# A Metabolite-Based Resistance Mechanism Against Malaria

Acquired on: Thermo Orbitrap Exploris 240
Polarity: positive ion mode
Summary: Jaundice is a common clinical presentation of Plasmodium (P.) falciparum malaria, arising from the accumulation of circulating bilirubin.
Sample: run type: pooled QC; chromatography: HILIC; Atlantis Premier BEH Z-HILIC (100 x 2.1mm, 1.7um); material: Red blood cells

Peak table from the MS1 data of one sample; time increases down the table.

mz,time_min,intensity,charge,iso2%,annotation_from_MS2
278.0800,12.44,7.9e5,1,5,C9H16N3O5S+
74.0962,12.48,1.2e7,-,-,
74.0962,12.57,1.1e7,-,-,
111.0914,12.57,7.1e5,-,-,C6H11N2+
74.0962,12.62,1.2e7,-,-,
74.0963,12.65,1.1e7,-,-,
74.0963,12.73,1.1e7,-,-,
111.0914,12.79,6.8e5,-,-,C6H11N2+
74.0963,12.84,1.1e7,-,-,
74.0963,12.87,1.1e7,-,-,
111.0914,12.88,6.7e5,-,-,C6H11N2+
74.0963,12.90,1.1e7,-,-,
399.1439,12.95,6.6e5,1,5,S-adenosyl-L-methionine; C15H22N6O5S [M+H]+
74.0963,12.99,1.0e7,-,-,
473.1189,13.01,4.0e6,1,2,
74.0963,13.02,1.1e7,-,-,
111.0914,13.02,6.6e5,-,-,C6H11N2+
176.1156,13.06,1.1e6,1,3,
175.1186,13.09,7.6e7,1,-,
181.1387,13.09,7.1e6,-,-,
176.1219,13.09,5.2e6,1,1,
349.2300,13.09,6.3e5,1,-,C12H29N8O4+
176.1156,13.10,1.1e6,1,3,
74.0963,13.12,1.1e7,-,-,
111.0914,13.13,7.2e5,-,-,C6H11N2+
74.0963,13.15,1.1e7,-,-,
74.0963,13.19,1.1e7,-,-,
74.0962,13.26,1.1e7,-,-,
147.1125,13.35,2.4e6,-,-,
84.0805,13.38,8.2e5,1,-,
336.0473,13.38,8.1e5,1,-,C11H14NO9P [M+H]+
147.1125,13.40,6.1e6,1,-,
184.0729,13.40,1.6e6,-,-,C5H15NO4P+
153.1326,13.40,1.4e6,-,-,
130.0860,13.40,6.8e5,1,-,C6H12NO2+
74.0963,13.52,1.0e7,-,-,
74.0963,13.58,9.9e6,-,-,
74.0962,13.61,1.1e7,-,-,
184.0729,13.64,2.3e6,-,-,C5H15NO4P+
74.0963,13.70,9.7e6,-,-,
133.0969,13.70,7.3e6,-,-,
116.0703,13.70,1.9e6,-,-,C5H10NO2+
146.1649,13.72,3.1e6,-,-,
115.0863,13.72,1.4e6,1,-,C5H11N2O+
133.0969,13.75,2.0e7,1,-,
116.0704,13.75,5.3e6,1,-,
70.0650,13.75,9.7e5,-,-,
146.1649,13.77,4.7e6,1,-,spermidine; C7H19N3 [M+H]+
115.0864,13.77,2.3e6,1,-,C5H11N2O+
225.1264,13.77,6.0e5,1,-,C8H21N2O3S+
184.0729,13.78,2.3e6,-,-,C5H15NO4P [M]+
74.0963,13.91,8.8e6,-,-,
74.0962,13.94,9.8e6,-,-,
665.0992,14.40,7.2e5,1,-,
74.0962,14.41,8.8e6,-,-,
74.0962,14.46,8.8e6,-,-,
74.0963,14.55,8.0e6,-,-,
72.0806,14.57,3.0e6,1,-,
74.0962,14.58,8.6e6,-,-,
89.1071,14.58,1.7e6,1,-,
74.0963,14.66,8.0e6,-,-,
74.0962,14.91,7.9e6,-,-,
74.0963,15.12,6.5e6,-,-,
74.0962,15.14,7.3e6,-,-,
74.0962,15.41,6.9e6,-,-,
721.2869,15.71,6.0e5,-,-,
74.0962,15.77,5.8e6,-,-,
840.3320,15.77,6.2e5,-,-,
891.0585,15.78,1.7e6,-,-,
890.4694,15.78,1.3e6,-,-,
252.1625,15.80,1.2e6,2,-,
757.0502,15.80,9.2e5,-,-,
889.8215,15.80,7.1e5,-,-,
890.9407,15.81,3.0e6,-,-,
841.7226,15.81,1.0e6,-,-,
613.1579,15.83,2.0e7,1,7,
841.3889,15.83,5.3e6,-,-,
841.2221,15.83,5.2e6,-,-,
890.7641,15.83,4.4e6,-,-,
797.3691,15.83,1.7e6,-,-,
757.2008,15.83,1.6e6,-,-,
68.1291,15.83,8.9e5,-,-,
796.4204,15.83,6.0e5,-,-,
890.8230,15.84,4.6e6,-,-,
890.5875,15.84,3.9e6,-,-,
757.5509,15.84,6.7e5,-,-,
840.9437,15.84,6.4e5,-,-,
890.7052,15.86,4.9e6,1,-,
890.8818,15.86,4.2e6,1,-,
841.5556,15.86,2.9e6,-,-,
841.1110,15.86,2.9e6,-,-,
797.3165,15.86,2.3e6,1,-,
757.4511,15.86,9.7e5,-,-,
796.7897,15.86,7.9e5,1,-,
841.7782,15.86,7.3e5,-,-,
841.2776,15.88,6.6e6,-,-,
841.1666,15.88,4.3e6,3,-,
890.6463,15.88,3.9e6,-,-,
890.5285,15.88,2.7e6,-,-,
757.1508,15.88,1.2e6,-,-,
757.1007,15.88,1.1e6,-,-,
635.1399,15.88,8.3e5,1,-,
890.4104,15.88,7.1e5,-,-,
757.3509,15.89,1.6e6,-,-,
841.6668,15.89,1.5e6,-,-,
891.1174,15.89,1.2e6,-,-,
797.4744,15.89,6.9e5,-,-,
891.1762,15.91,9.1e5,-,-,
797.0005,15.92,3.5e6,-,-,
841.4444,15.94,4.6e6,-,-,
890.9996,15.94,2.3e6,-,-,
757.5013,15.95,1.1e6,-,-,
841.0554,16.06,1.9e6,-,-,
356.0751,16.11,1.1e6,-,-,
797.0531,16.15,3.6e6,-,-,
841.6112,16.21,2.0e6,-,-,
74.0962,16.24,7.4e6,-,-,
799.2639,16.26,8.4e5,-,-,
759.2509,16.34,6.5e5,-,-,
797.4223,16.38,1.0e6,-,-,
799.3161,16.38,8.7e5,-,-,
799.3688,16.38,8.1e5,-,-,
799.4746,16.38,6.0e5,1,-,
757.2511,16.47,2.1e6,1,-,
757.3010,16.47,1.9e6,-,-,
74.0962,16.52,5.1e6,-,-,
796.7899,16.55,7.7e5,-,-,
796.9478,16.57,3.0e6,-,-,
799.4221,16.57,7.2e5,1,-,
891.9978,16.67,8.5e5,-,-,
798.3151,16.67,8.4e5,-,-,
891.9392,16.67,8.1e5,-,-,
842.7766,16.67,7.6e5,-,-,
842.6096,16.69,1.4e6,-,-,
798.2096,16.69,1.0e6,-,-,
798.3677,16.69,8.4e5,-,-,
798.1570,16.69,7.5e5,-,-,
892.4095,16.69,6.4e5,-,-,
152.0358,16.70,1.6e6,1,-,
169.0455,16.70,1.3e6,1,17,
151.0350,16.72,1.2e7,1,14,
265.0152,16.72,2.1e6,1,27,
110.0084,16.72,1.5e6,-,-,
842.4983,16.72,1.1e6,-,-,
842.3871,16.72,8.5e5,3,-,
798.4206,16.72,8.1e5,-,-,
759.3500,16.72,6.4e5,1,-,
842.4428,16.74,1.1e6,-,-,
892.1153,16.74,8.5e5,-,-,
892.0564,16.74,8.1e5,-,-,
842.3317,16.74,7.2e5,3,-,
798.2621,16.75,1.1e6,-,-,
797.4750,16.75,8.0e5,-,-,
892.2921,16.75,7.3e5,1,-,
840.6658,16.75,6.2e5,-,-,
798.1042,16.77,7.3e5,-,-,
892.1743,16.78,7.5e5,1,36,
892.2334,16.80,6.8e5,1,-,
758.4494,16.80,6.7e5,-,-,
843.8864,16.80,6.6e5,-,-,
798.4728,16.80,6.2e5,-,-,
891.8800,16.81,6.3e5,1,-,
799.2100,16.81,6.0e5,-,-,
74.0962,16.86,4.8e6,-,-,
840.4440,16.98,7.2e5,-,-,
757.2011,17.03,1.4e6,-,-,
757.4514,17.06,1.0e6,1,-,
890.4111,17.06,6.5e5,-,-,
757.4014,17.07,1.3e6,-,-,
891.1764,17.07,6.9e5,-,-,
797.1587,17.10,3.8e6,-,-,
797.2641,17.12,2.6e6,-,-,
757.1010,17.14,9.0e5,-,-,
841.3335,17.15,6.0e6,-,-,
799.3691,17.15,6.5e5,-,-,
796.8955,17.20,2.3e6,-,-,
757.3013,17.20,1.6e6,-,-,
797.2113,17.21,3.3e6,-,-,
757.5014,17.21,7.4e5,-,-,
843.6665,17.24,6.6e5,-,-,
797.1061,17.26,4.1e6,-,-,
796.8427,17.26,1.4e6,-,-,
799.2638,17.26,8.6e5,-,-,
841.7227,17.26,8.2e5,2,-,
799.3171,17.26,6.8e5,-,-,
799.4218,17.26,6.6e5,-,-,
797.3694,17.27,1.4e6,-,-,
799.1579,17.29,6.3e5,1,-,
797.4222,17.32,1.1e6,-,-,
843.7780,17.32,6.2e5,-,-,
74.0962,17.35,7.9e6,-,-,
74.0963,17.47,1.7e7,-,-,
74.0963,17.50,1.8e7,-,-,
111.0915,17.50,9.6e5,1,-,C6H11N2+
115.1228,17.50,6.2e5,-,-,C6H15N2+
74.0963,17.54,1.7e7,-,-,
74.0963,17.57,1.7e7,1,-,
74.0963,17.60,1.7e7,1,-,
74.0963,17.61,1.7e7,1,-,
74.0964,17.64,1.7e7,-,-,
74.0963,17.67,1.7e7,-,-,
74.0963,17.71,1.7e7,-,-,
111.0915,17.74,7.9e5,-,-,C6H11N2+
74.0963,17.75,1.9e7,-,-,
74.0963,17.88,1.9e7,1,-,
75.0997,17.88,8.6e5,-,-,
111.0915,17.88,8.3e5,-,-,C6H11N2+
74.0963,17.89,1.9e7,1,-,
75.0996,17.91,8.4e5,-,-,
74.0963,17.94,1.8e7,1,-,
111.0915,17.94,7.9e5,-,-,C6H11N2+
74.0963,17.97,1.8e7,-,-,
74.0963,18.05,1.6e7,-,-,
74.0963,18.32,1.2e7,-,-,
74.0963,18.43,1.2e7,-,-,
74.0963,18.49,1.2e7,-,-,
74.0963,18.55,1.1e7,-,-,
74.0963,18.62,1.2e7,-,-,
74.0963,18.74,9.9e6,-,-,
74.0963,18.83,9.3e6,-,-,
74.0963,18.88,8.9e6,1,-,
74.0963,18.94,8.3e6,-,-,
74.0963,19.11,7.0e6,1,-,
74.0963,19.21,6.1e6,-,-,
74.0963,19.28,6.3e6,-,-,
74.0963,19.31,6.3e6,-,-,
74.0963,19.49,6.0e6,-,-,
74.0963,19.51,8.5e6,-,-,
74.0963,19.54,8.0e6,-,-,
74.0963,19.75,7.1e6,-,-,
74.0963,19.78,7.2e6,-,-,
